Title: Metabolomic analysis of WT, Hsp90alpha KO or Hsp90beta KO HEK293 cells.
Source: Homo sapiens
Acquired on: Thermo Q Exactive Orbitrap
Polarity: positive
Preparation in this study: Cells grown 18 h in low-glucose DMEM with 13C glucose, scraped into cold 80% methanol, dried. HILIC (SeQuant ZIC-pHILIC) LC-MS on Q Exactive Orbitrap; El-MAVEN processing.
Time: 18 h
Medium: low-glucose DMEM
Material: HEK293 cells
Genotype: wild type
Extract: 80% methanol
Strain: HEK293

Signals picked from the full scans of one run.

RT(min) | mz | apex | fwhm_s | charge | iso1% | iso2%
12.73 | 244.039 | 4.7e4 | 14 | - | - | -
12.73 | 318.046 | 4.3e4 | 13 | - | - | -
12.73 | 275.043 | 4.0e4 | 14 | - | - | -
12.73 | 279.057 | 3.2e4 | 16 | - | - | -
12.73 | 221.012 | 3.2e4 | 13 | - | - | -
12.73 | 315.036 | 3.2e4 | 11 | - | - | -
12.73 | 297.087 | 2.9e4 | 10 | - | - | -
12.73 | 241.029 | 2.5e4 | 10 | - | - | -
12.75 | 183.975 | 9.1e4 | 34 | - | - | -
12.75 | 226.029 | 8.0e4 | 14 | - | - | -
12.75 | 320.053 | 7.1e4 | 14 | - | - | -
12.75 | 278.053 | 6.3e4 | 13 | - | - | -
12.75 | 409.138 | 4.7e4 | 17 | - | - | -
12.75 | 377.166 | 4.4e4 | 15 | - | - | -
12.75 | 317.042 | 4.2e4 | 14 | - | - | -
12.75 | 367.134 | 3.9e4 | 13 | - | - | -
12.75 | 223.019 | 3.6e4 | 11 | - | - | -
12.75 | 315.097 | 2.7e4 | 11 | - | - | -
12.75 | 482.806 | 2.6e4 | 20 | - | - | -
12.78 | 373.154 | 7.7e4 | 15 | - | - | -
12.78 | 276.047 | 3.6e4 | 16 | - | - | -
12.78 | 308.075 | 3.5e4 | 19 | - | - | -
12.78 | 158.922 | 3.2e4 | 29 | - | - | -
12.78 | 298.071 | 2.7e4 | 15 | - | - | -
12.80 | 240.925 | 1.5e5 | 32 | - | - | -
12.80 | 313.029 | 1.3e5 | 15 | - | - | -
12.80 | 290.063 | 3.1e4 | 14 | - | - | -
12.82 | 426.090 | 1.0e5 | 16 | - | - | -
12.82 | 308.073 | 4.8e4 | 15 | - | - | -
12.82 | 391.182 | 4.6e4 | 16 | - | - | -
12.82 | 438.855 | 3.7e4 | 26 | - | - | -
12.84 | 273.037 | 2.9e5 | 15 | 1 | 9 | -
12.84 | 291.047 | 1.4e5 | 15 | - | - | -
12.84 | 218.943 | 8.1e4 | 40 | - | - | -
12.84 | 205.155 | 5.4e4 | 20 | - | - | -
12.84 | 380.112 | 4.8e4 | 12 | - | - | -
12.86 | 427.095 | 6.9e4 | 17 | - | - | -
12.86 | 505.039 | 4.2e4 | 17 | - | - | -
12.86 | 294.206 | 3.3e4 | 316 | - | - | -
12.86 | 305.080 | 3.2e4 | 15 | - | - | -
12.88 | 416.873 | 1.7e5 | 34 | - | - | -
12.88 | 500.023 | 1.4e5 | 16 | - | - | -
12.88 | 482.996 | 4.9e4 | 14 | - | - | -
12.88 | 440.143 | 4.2e4 | 17 | - | - | -
12.88 | 274.092 | 4.0e4 | 11 | - | - | -
12.88 | 503.891 | 3.7e4 | 14 | - | - | -
12.88 | 390.036 | 2.7e4 | 11 | - | - | -
12.90 | 292.102 | 3.0e5 | 14 | 1 | 18 | 10
12.90 | 330.073 | 2.5e5 | 24 | - | - | -
12.90 | 388.030 | 1.4e5 | 15 | - | - | -
12.90 | 192.078 | 1.1e5 | 16 | - | - | -
12.90 | 320.146 | 7.5e4 | 15 | - | - | -
12.90 | 280.112 | 7.3e4 | 15 | - | - | -
12.90 | 234.077 | 6.0e4 | 30 | - | - | -
12.90 | 314.126 | 5.6e4 | 14 | - | - | -
12.90 | 79.032 | 5.3e4 | 14 | - | - | -
12.90 | 297.119 | 4.1e4 | 15 | - | - | -
12.90 | 314.117 | 3.5e4 | 14 | - | - | -
12.90 | 393.047 | 3.3e4 | 15 | - | - | -
12.90 | 354.088 | 3.0e4 | 9 | - | - | -
12.90 | 78.274 | 2.7e4 | 11 | - | - | -
12.92 | 189.026 | 3.3e5 | 15 | - | - | -
12.92 | 332.095 | 3.1e5 | 12 | 1 | 18 | 14
12.92 | 206.055 | 9.4e4 | 29 | - | - | -
12.92 | 211.008 | 9.4e4 | 14 | - | - | -
12.92 | 370.253 | 4.8e4 | 27 | - | - | -
12.92 | 337.111 | 4.7e4 | 12 | - | - | -
12.92 | 229.980 | 4.4e4 | 14 | - | - | -
12.92 | 504.978 | 3.2e4 | 15 | - | - | -
12.94 | 207.998 | 3.1e5 | 14 | - | - | -
12.94 | 296.098 | 7.4e4 | 16 | - | - | -
12.94 | 458.074 | 7.0e4 | 12 | - | - | -
12.94 | 88.039 | 6.9e4 | 16 | - | - | -
12.94 | 310.098 | 6.4e4 | 21 | - | - | -
12.94 | 316.118 | 5.7e4 | 12 | - | - | -
12.94 | 304.032 | 5.0e4 | 26 | - | - | -
12.94 | 311.074 | 3.5e4 | 24 | - | - | -
12.94 | 452.053 | 3.3e4 | 11 | - | - | -
12.96 | 362.144 | 1.1e5 | 20 | - | - | -
12.96 | 262.907 | 7.9e4 | 30 | - | - | -
12.96 | 338.901 | 6.6e4 | 31 | - | - | -
12.96 | 360.140 | 4.4e4 | 19 | - | - | -
12.96 | 436.878 | 3.7e4 | 34 | - | - | -
12.96 | 410.012 | 3.1e4 | 11 | - | - | -
12.96 | 501.026 | 2.8e4 | 12 | - | - | -
12.96 | 327.957 | 2.7e4 | 10 | - | - | -
12.98 | 369.249 | 2.4e5 | 26 | - | - | -
12.98 | 302.118 | 1.6e5 | 16 | - | - | -
12.98 | 315.185 | 8.8e4 | 22 | - | - | -
12.98 | 185.128 | 5.4e4 | 24 | - | - | -
12.98 | 459.172 | 3.3e4 | 11 | - | - | -
12.98 | 129.054 | 2.6e4 | 166 | - | - | -
13.00 | 359.139 | 7.9e4 | 15 | - | - | -
13.00 | 548.220 | 2.6e4 | 19 | - | - | -
13.03 | 343.040 | 4.7e4 | 19 | - | - | -
13.03 | 353.119 | 3.8e4 | 14 | - | - | -
13.03 | 212.032 | 3.0e4 | 9 | - | - | -
13.05 | 171.005 | 9.4e4 | 9 | - | - | -
13.05 | 275.063 | 5.4e4 | 14 | - | - | -
13.05 | 192.987 | 5.0e4 | 8 | - | - | -
13.05 | 395.123 | 2.9e4 | 10 | - | - | -
13.07 | 159.076 | 2.6e4 | 295 | - | - | -
13.07 | 391.063 | 2.6e4 | 10 | - | - | -
13.09 | 303.047 | 1.6e5 | 20 | - | - | -
13.09 | 309.165 | 1.1e5 | 25 | - | - | -
13.09 | 386.047 | 4.0e4 | 10 | - | - | -
13.09 | 551.968 | 3.3e4 | 32 | - | - | -
13.09 | 368.078 | 2.8e4 | 15 | - | - | -
13.09 | 727.923 | 2.7e4 | 25 | - | - | -
13.09 | 594.060 | 2.6e4 | 10 | - | - | -
13.11 | 321.058 | 8.0e4 | 15 | - | - | -
13.11 | 367.075 | 6.1e4 | 15 | - | - | -
13.11 | 595.064 | 5.1e4 | 22 | - | - | -
13.11 | 408.107 | 5.1e4 | 19 | - | - | -
13.11 | 600.081 | 4.8e4 | 20 | - | - | -
13.11 | 823.906 | 3.0e4 | 25 | - | - | -
13.11 | 693.011 | 2.9e4 | 17 | - | - | -
13.11 | 346.124 | 2.7e4 | 19 | - | - | -
13.13 | 364.065 | 3.3e5 | 15 | 1 | 16 | 19
13.13 | 369.082 | 1.9e5 | 16 | 1 | 20 | -
13.13 | 289.039 | 6.8e4 | 21 | - | - | -
13.13 | 152.057 | 6.3e4 | 16 | - | - | -
13.13 | 368.103 | 3.9e4 | 17 | - | - | -
13.13 | 366.096 | 3.3e4 | 11 | - | - | -
13.13 | 801.932 | 2.7e4 | 19 | - | - | -
13.15 | 535.003 | 1.2e5 | 25 | 1 | 21 | -
13.15 | 703.956 | 6.6e4 | 21 | - | - | -
13.15 | 741.903 | 6.2e4 | 26 | - | - | -
13.15 | 589.044 | 2.7e4 | 15 | - | - | -
13.17 | 605.979 | 2.4e5 | 21 | 1 | 15 | 15
13.17 | 725.925 | 1.2e5 | 21 | 1 | 27 | -
13.17 | 632.964 | 3.4e4 | 20 | - | - | -
13.17 | 279.005 | 3.4e4 | 29 | - | - | -
13.17 | 597.130 | 2.9e4 | 16 | - | - | -
13.17 | 815.085 | 2.6e4 | 20 | - | - | -
13.17 | 179.128 | 2.6e4 | 64 | - | - | -
13.19 | 595.125 | 3.7e5 | 17 | - | - | -
13.19 | 589.105 | 1.9e5 | 17 | - | - | -
13.19 | 284.083 | 1.6e5 | 16 | - | - | -
13.19 | 627.947 | 1.2e5 | 21 | - | - | -
13.19 | 587.098 | 1.0e5 | 15 | 1 | 46 | -
13.19 | 610.996 | 6.0e4 | 22 | - | - | -
13.19 | 218.984 | 5.2e4 | 26 | - | - | -
13.19 | 243.026 | 3.8e4 | 14 | - | - | -
13.19 | 671.059 | 3.5e4 | 17 | - | - | -
13.19 | 185.021 | 2.6e4 | 11 | - | - | -
13.19 | 508.053 | 2.5e4 | 15 | - | - | -
13.21 | 584.088 | 2.0e5 | 17 | 1 | 20 | -
13.21 | 530.046 | 1.5e5 | 19 | 1 | 17 | -
13.21 | 267.057 | 1.4e5 | 16 | - | - | -
13.21 | 593.118 | 1.3e5 | 16 | - | - | -
13.21 | 278.063 | 1.2e5 | 16 | - | - | -
13.21 | 576.015 | 1.0e5 | 19 | - | - | -
13.21 | 594.122 | 8.6e4 | 17 | - | - | -
13.21 | 249.046 | 7.7e4 | 16 | - | - | -
13.21 | 231.036 | 6.8e4 | 19 | - | - | -
13.21 | 527.035 | 6.8e4 | 19 | - | - | -
13.21 | 507.964 | 6.7e4 | 21 | - | - | -
13.21 | 260.010 | 5.3e4 | 26 | - | - | -
13.21 | 133.059 | 5.1e4 | 15 | - | - | -
13.21 | 322.089 | 4.7e4 | 16 | - | - | -
13.21 | 528.039 | 4.7e4 | 20 | - | - | -
13.21 | 643.926 | 4.5e4 | 26 | - | - | -
13.21 | 531.971 | 3.5e4 | 16 | - | - | -
13.21 | 629.949 | 3.0e4 | 17 | - | - | -
13.21 | 575.010 | 2.9e4 | 14 | - | - | -
13.23 | 241.049 | 1.8e5 | 22 | - | - | -
13.23 | 261.037 | 1.3e5 | 20 | - | - | -
13.23 | 206.077 | 1.1e5 | 31 | - | - | -
13.23 | 586.095 | 6.7e4 | 15 | - | - | -
13.23 | 507.971 | 5.0e4 | 21 | - | - | -
13.23 | 71.727 | 2.9e4 | 20 | - | - | -
13.23 | 768.032 | 2.9e4 | 15 | - | - | -
13.23 | 591.993 | 2.7e4 | 12 | - | - | -
13.23 | 136.056 | 2.6e4 | 14 | - | - | -
13.25 | 592.115 | 1.9e5 | 16 | - | - | -
13.25 | 200.023 | 7.1e4 | 20 | - | - | -
13.25 | 199.039 | 4.5e4 | 22 | - | - | -
13.25 | 596.129 | 4.5e4 | 17 | - | - | -
13.25 | 774.052 | 3.9e4 | 15 | - | - | -
13.25 | 225.015 | 3.2e4 | 14 | - | - | -
13.25 | 628.950 | 3.1e4 | 22 | - | - | -
13.25 | 127.039 | 3.0e4 | 19 | - | - | -
13.25 | 263.027 | 2.7e4 | 22 | - | - | -
13.25 | 730.941 | 2.5e4 | 22 | - | - | -
13.27 | 189.160 | 2.9e5 | 21 | 1 | 10 | -
13.27 | 140.002 | 1.0e5 | 21 | - | - | -
13.27 | 529.969 | 8.6e4 | 10 | - | - | -
13.27 | 586.976 | 7.9e4 | 16 | - | - | -
13.27 | 538.083 | 5.6e4 | 16 | - | - | -
13.27 | 126.998 | 5.5e4 | 17 | - | - | -
13.27 | 530.973 | 4.9e4 | 11 | - | - | -
13.27 | 337.090 | 4.7e4 | 20 | - | - | -
13.27 | 532.996 | 4.4e4 | 27 | - | - | -
13.27 | 318.040 | 4.2e4 | 12 | - | - | -
13.27 | 574.008 | 4.0e4 | 21 | - | - | -
13.27 | 573.081 | 3.3e4 | 16 | - | - | -
13.27 | 577.018 | 3.1e4 | 16 | - | - | -
13.27 | 676.075 | 3.1e4 | 17 | - | - | -
13.27 | 282.119 | 2.7e4 | 34 | - | - | -
